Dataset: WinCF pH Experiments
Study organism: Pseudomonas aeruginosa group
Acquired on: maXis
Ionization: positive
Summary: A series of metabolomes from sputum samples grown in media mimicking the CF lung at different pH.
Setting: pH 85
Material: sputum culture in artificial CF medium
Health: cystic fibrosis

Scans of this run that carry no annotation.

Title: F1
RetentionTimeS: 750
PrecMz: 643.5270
Mz: [129.0699, 132.1000, 227.2013, 265.2733, 306.2129, 331.1574, 341.3004, 351.1760, 505.3025, 514.2784, 526.5487, 576.2603, 641.6900, 643.5248]
i: [13, 13, 12, 14, 12, 12, 22, 12, 13, 13, 12, 13, 18, 100]

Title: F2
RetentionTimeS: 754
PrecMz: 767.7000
Mz: [177.0677, 184.0763, 197.1288, 258.1507, 260.0349, 260.1638, 261.1639, 262.1690, 263.0921, 281.1036, 523.5873, 633.4798, 643.5212, 644.5399]
i: [7, 6, 6, 11, 6, 100, 40, 10, 6, 7, 7, 11, 15, 8]

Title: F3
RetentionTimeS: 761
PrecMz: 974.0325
Mz: [115.0751, 132.1046, 360.1655, 466.4981, 467.5011, 467.5528, 468.5006, 508.5450, 508.6134, 509.5474, 510.5572, 840.6644, 850.6641, 853.5280]
i: [4, 5, 5, 89, 46, 6, 6, 100, 6, 48, 20, 4, 6, 4]

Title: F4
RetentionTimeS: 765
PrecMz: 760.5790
Mz: [167.0520, 169.0671, 180.8657, 184.0736, 251.1676, 253.2279, 299.0631, 356.0694, 373.2253, 415.0434, 496.5453, 503.1029, 643.5204, 645.5411]
i: [14, 14, 13, 100, 15, 18, 35, 20, 15, 15, 14, 35, 20, 16]

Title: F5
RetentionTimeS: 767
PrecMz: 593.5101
Mz: [124.9390, 194.1898, 218.1192, 236.1407, 247.2472, 273.1816, 282.3145, 313.2728, 380.1795, 383.1035, 422.9402, 590.5600, 591.5742, 593.5081]
i: [12, 13, 14, 14, 13, 15, 12, 22, 12, 12, 12, 31, 20, 100]

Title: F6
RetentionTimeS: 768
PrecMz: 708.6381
Mz: [133.1022, 147.1136, 184.0739, 190.9487, 200.0896, 241.0717, 291.2312, 342.2628, 499.8115, 510.5667, 643.5269, 644.5254, 645.5535, 708.6381]
i: [15, 15, 25, 16, 14, 13, 22, 14, 15, 14, 100, 45, 14, 17]

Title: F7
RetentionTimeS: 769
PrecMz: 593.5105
Mz: [149.1340, 165.0129, 271.1393, 285.2753, 304.0324, 313.2773, 314.2759, 319.2180, 325.2374, 576.5609, 588.8250, 590.5695, 591.5726, 593.5142]
i: [26, 14, 14, 15, 13, 22, 18, 15, 13, 13, 15, 32, 26, 100]

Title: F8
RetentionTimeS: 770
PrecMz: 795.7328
Mz: [187.1343, 195.0669, 209.0828, 279.2381, 286.1808, 286.2469, 287.1844, 288.1971, 289.1964, 309.2157, 508.5423, 509.5492, 510.5560, 793.7275]
i: [7, 7, 6, 6, 75, 7, 11, 100, 22, 7, 52, 21, 10, 7]

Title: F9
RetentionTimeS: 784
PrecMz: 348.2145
Mz: [148.0870, 149.0879, 174.1102, 184.0713, 189.1141, 190.0987, 206.1413, 213.1170, 216.9090, 230.1397, 231.1435, 232.1477, 249.1290, 267.1414]
i: [27, 9, 5, 5, 5, 6, 9, 5, 5, 100, 14, 6, 5, 5]

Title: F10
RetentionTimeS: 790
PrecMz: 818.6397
Mz: [125.0016, 184.0743, 185.0862, 309.2784, 321.9410, 340.9964, 411.3511, 477.3149, 485.2646, 578.5105, 667.4910, 758.5604, 760.5869, 761.5803]
i: [5, 100, 6, 5, 5, 5, 5, 5, 5, 5, 5, 6, 21, 14]

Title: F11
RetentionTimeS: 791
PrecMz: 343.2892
Mz: [97.0659, 124.0831, 150.9284, 165.8131, 184.0712, 205.1377, 214.0728, 230.1260, 240.2336, 241.2373, 242.2404, 256.0632, 264.2683, 297.1642]
i: [12, 13, 11, 11, 16, 12, 11, 11, 100, 38, 14, 11, 28, 11]

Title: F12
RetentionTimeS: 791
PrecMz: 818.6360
Mz: [138.0530, 147.1140, 184.0732, 185.0759, 206.8980, 224.1198, 242.9370, 264.2804, 332.0661, 578.5137, 660.5807, 697.4932, 760.5887, 761.5696]
i: [5, 6, 100, 19, 6, 6, 6, 5, 5, 5, 6, 6, 11, 10]

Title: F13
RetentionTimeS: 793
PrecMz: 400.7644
Mz: [102.0676, 176.0458, 184.0748, 214.0453, 228.9994, 252.1497, 254.0946, 274.0370, 293.1439, 295.1456, 331.2190, 339.2177, 356.8943, 357.2812]
i: [15, 15, 100, 23, 16, 16, 20, 25, 49, 25, 17, 35, 18, 15]
